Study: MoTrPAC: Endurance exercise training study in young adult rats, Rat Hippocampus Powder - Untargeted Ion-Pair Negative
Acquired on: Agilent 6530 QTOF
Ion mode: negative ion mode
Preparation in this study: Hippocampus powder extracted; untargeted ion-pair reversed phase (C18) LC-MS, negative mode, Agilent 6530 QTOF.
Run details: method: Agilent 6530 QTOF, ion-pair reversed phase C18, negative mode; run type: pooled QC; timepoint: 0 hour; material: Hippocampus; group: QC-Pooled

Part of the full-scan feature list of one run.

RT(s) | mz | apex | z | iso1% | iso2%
434 | 982.021 | 1.7e3 | - | - | -
434 | 696.009 | 1.6e3 | - | - | -
434 | 1132.114 | 1.3e3 | - | - | -
434 | 722.057 | 1.2e3 | - | - | -
434 | 804.043 | 1.2e3 | 1 | 42 | -
434 | 655.995 | 1.1e3 | - | - | -
434 | 974.117 | 1.1e3 | - | - | -
434 | 787.115 | 1.1e3 | - | - | -
435 | 638.024 | 3.1e3 | - | - | -
435 | 726.041 | 2.9e3 | 1 | 24 | -
435 | 952.141 | 2.6e3 | - | - | -
435 | 674.336 | 2.2e3 | - | - | -
435 | 826.108 | 1.6e3 | - | - | -
436 | 96.970 | 1.4e3 | - | - | -
436 | 802.023 | 1.3e3 | - | - | -
436 | 823.625 | 1.3e3 | - | - | -
437 | 1105.107 | 2.2e3 | 1 | 47 | -
437 | 783.062 | 1.8e3 | - | - | -
437 | 1127.092 | 1.7e3 | 1 | 57 | -
437 | 1141.109 | 1.1e3 | - | - | -
437 | 863.104 | 1.1e3 | - | - | -
438 | 1023.100 | 2.0e3 | 1 | 50 | -
438 | 603.049 | 1.9e3 | - | - | -
438 | 1029.115 | 1.8e3 | - | - | -
438 | 966.094 | 1.5e3 | - | - | -
438 | 960.081 | 1.4e3 | 1 | 51 | -
438 | 421.970 | 1.1e3 | - | - | -
438 | 420.016 | 1.1e3 | - | - | -
439 | 259.022 | 4.3e3 | - | - | -
439 | 983.996 | 2.4e3 | - | - | -
439 | 358.948 | 1.7e3 | - | - | -
439 | 404.047 | 1.6e3 | - | - | -
439 | 1064.070 | 1.1e3 | - | - | -
439 | 1092.111 | 1.1e3 | - | - | -
439 | 1041.070 | 1.0e3 | 1 | 93 | -
440 | 667.082 | 2.0e3 | - | - | -
440 | 927.108 | 1.4e3 | - | - | -
440 | 407.023 | 1.3e3 | - | - | -
441 | 667.078 | 1.6e3 | - | - | -
441 | 905.124 | 1.1e3 | - | - | -
442 | 604.057 | 3.6e3 | 1 | 32 | -
442 | 502.014 | 1.7e3 | - | - | -
442 | 982.028 | 1.6e3 | - | - | -
442 | 864.085 | 1.2e3 | 1 | 42 | -
442 | 527.014 | 1.1e3 | - | - | -
442 | 968.145 | 1.1e3 | - | - | -
442 | 520.995 | 9.8e2 | - | - | -
443 | 426.029 | 1.5e3 | - | - | -
443 | 886.067 | 1.2e3 | 1 | 55 | -
444 | 541.082 | 4.2e3 | 1 | 20 | -
445 | 480.983 | 1.3e3 | - | - | -
446 | 700.117 | 2.7e3 | 1 | 29 | -
446 | 505.001 | 1.6e3 | - | - | -
447 | 574.047 | 1.7e3 | - | - | -
447 | 115.921 | 1.2e3 | - | - | -
447 | 490.987 | 9.9e2 | - | - | -
448 | 511.024 | 3.0e3 | - | - | -
449 | 103.004 | 2.0e3 | - | - | -
449 | 552.064 | 2.0e3 | 1 | 53 | -
449 | 187.982 | 1.3e3 | - | - | -
449 | 408.985 | 1.3e3 | - | - | -
450 | 1024.006 | 2.4e3 | 1 | 37 | -
450 | 607.000 | 2.2e3 | - | - | -
450 | 502.995 | 1.3e3 | - | - | -
451 | 711.029 | 1.9e3 | - | - | -
451 | 600.974 | 1.6e3 | - | - | -
451 | 985.014 | 1.4e3 | - | - | -
451 | 578.993 | 1.2e3 | - | - | -
451 | 465.001 | 1.2e3 | - | - | -
451 | 591.008 | 1.2e3 | - | - | -
451 | 854.108 | 1.1e3 | - | - | -
451 | 328.939 | 9.8e2 | - | - | -
452 | 281.082 | 4.1e3 | - | - | -
452 | 572.093 | 3.2e3 | - | - | -
452 | 320.093 | 2.9e3 | - | - | -
452 | 580.126 | 2.6e3 | - | - | -
452 | 342.074 | 2.4e3 | - | - | -
452 | 733.014 | 1.6e3 | - | - | -
452 | 802.112 | 1.4e3 | - | - | -
452 | 533.081 | 1.2e3 | - | - | -
452 | 623.089 | 1.1e3 | - | - | -
452 | 741.043 | 1.1e3 | - | - | -
452 | 963.036 | 1.0e3 | - | - | -
452 | 588.061 | 9.8e2 | - | - | -
453 | 350.110 | 2.6e3 | - | - | -
453 | 624.087 | 1.1e3 | - | - | -
453 | 468.062 | 1.0e3 | - | - | -
454 | 466.182 | 1.2e3 | - | - | -
454 | 832.123 | 1.1e3 | - | - | -
454 | 432.109 | 9.7e2 | - | - | -
454 | 637.007 | 9.7e2 | - | - | -
455 | 116.929 | 3.9e3 | - | - | -
455 | 208.029 | 3.5e3 | - | - | -
455 | 460.031 | 1.5e3 | - | - | -
455 | 594.076 | 1.4e3 | - | - | -
455 | 1052.956 | 1.2e3 | - | - | -
455 | 173.010 | 1.1e3 | - | - | -
456 | 214.181 | 1.6e3 | - | - | -
457 | 61.989 | 3.0e3 | - | - | -
457 | 572.992 | 1.8e3 | - | - | -
